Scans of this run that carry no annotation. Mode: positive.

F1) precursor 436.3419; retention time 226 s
30-100%: 149.0226 391.2836 436.3422. 0-10%: 71.0868 113.1323 167.0323 261.1494 279.1610 376.2614 377.1262 419.2257 419.3694.

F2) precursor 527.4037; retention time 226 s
30-100%: 518.8870 527.4050. 0-10%: 59.0657 71.0848 85.1014 89.0580 89.0949 133.0865 175.0946 177.1085 221.1401 301.1453 341.3455 381.3713 384.2257 385.3638 392.7566 399.8202 407.3284 414.2827 439.3292 465.2933 467.1828 467.3232 483.3022 509.3134 510.1642.

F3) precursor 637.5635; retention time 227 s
30-100%: 637.5642. 10-30%: 581.2404. 0-10%: 59.0632 117.0943 177.0996 208.1617 226.1792 244.1873 250.1690 301.1353 302.1495 336.3210 336.3390 337.0356 341.1135 358.3162 359.3643 393.0779 393.1078 413.2678 469.1282 525.1874 525.2189 539.3102 577.2094 577.3188 579.5064 602.5088.

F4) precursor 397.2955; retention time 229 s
30-100%: 88.1139 397.2959. 10-30%: 173.0422 285.1671 310.3141 337.2420. 0-10%: 59.0632 60.0643 95.0866 105.0726 119.0269 119.0854 135.1179 155.0306 222.9872 243.1159 276.9454 295.1898 296.1921 296.2091 337.0967 337.1900 339.1561 339.2536 355.9398 361.2518 379.3446 379.3625.

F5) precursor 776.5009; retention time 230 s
30-100%: 184.0736 758.5406. 0-10%: 177.1222 496.3512 591.3719 599.4902 635.4935 714.2355 758.4806 758.5929 759.5833 774.0679.

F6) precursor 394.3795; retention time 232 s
30-100%: 59.0623 149.0228 150.0258 151.0275 394.3761. 10-30%: 152.0299 168.0348 170.0430 377.3315. 0-10%: 57.0713 71.0862 72.0908 84.0876 85.1067 88.1100 116.1418 133.0804 141.0601 152.0444 167.0354 169.0375 184.1119 195.1259 251.0883 262.1559 280.1634 281.1696 282.1688 311.1188 311.1774 352.9767 359.3027 377.2759 377.3507.

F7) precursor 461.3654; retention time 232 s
30-100%: 452.8511 461.3597. 10-30%: 71.0614 444.3181. 0-10%: 59.0685 69.0481 85.0987 88.1129 89.0611 102.1267 119.0816 125.1395 133.0822 133.0946 146.0981 155.0934 177.1103 184.0713 195.1429 196.1397 221.1360 318.2016 326.7085 341.3332 387.2535 388.2613 393.2840 415.2456 426.3168 444.3445 444.3878 459.2814.

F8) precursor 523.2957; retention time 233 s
30-100%: 117.0687 132.1391 312.2964 463.1744 479.3401 523.2932. 10-30%: 133.1438 184.0714 195.1170 311.2798 413.2720 465.3692 482.2104 505.4171 506.4314. 0-10%: 59.0613 88.1146 133.0983 193.1132 193.1553 221.1351 245.1402 247.1475 301.1313 381.3112 396.9087 401.2480 463.2722 463.3087 488.1750 506.1948 506.3504 506.3949.

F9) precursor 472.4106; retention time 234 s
30-100%: 413.2635 472.4094. 10-30%: 59.0632 414.2722. 0-10%: 88.1134 102.1276 301.1357 394.3052 419.3776 437.3908 455.2932 455.3158 455.3474.

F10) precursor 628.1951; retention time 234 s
30-100%: 355.0707 371.1011 445.1220 628.1937. 10-30%: 223.0622 267.0000 281.0504 341.0178 429.0906. 0-10%: 147.0675 207.0321 241.0731 297.0862 593.1560 611.1682 611.3383.

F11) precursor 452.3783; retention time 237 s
30-100%: 343.2970 435.3445. 10-30%: 59.0623 325.2936. 0-10%: 81.0699 105.0724 119.0861 121.1003 131.0872 133.1026 135.1156 145.1019 149.0249 171.1136 173.0740 174.1448 177.1221 185.1294 189.1255 199.1460 213.1672 233.2248 239.1516 245.2203 245.2328 247.2413 257.2265 259.2419 265.1861 315.2647 343.3243 391.2800 393.2948 417.3175 417.3404 417.3591.

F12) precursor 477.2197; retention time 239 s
30-100%: 229.0016 435.1688 477.2202. 10-30%: 165.0305 183.0398 379.1065 391.2880. 0-10%: 59.0632 82.9876 86.0716 86.0979 87.0961 89.0611 117.0060 147.0174 149.0266 159.0212 394.2201 416.9454 417.1418 417.1567 460.2699 460.2940.

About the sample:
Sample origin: Homo sapiens
Medium: delipidated serum DMEM
Material: HuH-7_Lok liver cell line cells
Treatment: BSA-oleate
Dose: 200 µM oleate for 24 h
Strain: HuH-7_Lok
Genotype: GCKR knockdown (shRNA)
Data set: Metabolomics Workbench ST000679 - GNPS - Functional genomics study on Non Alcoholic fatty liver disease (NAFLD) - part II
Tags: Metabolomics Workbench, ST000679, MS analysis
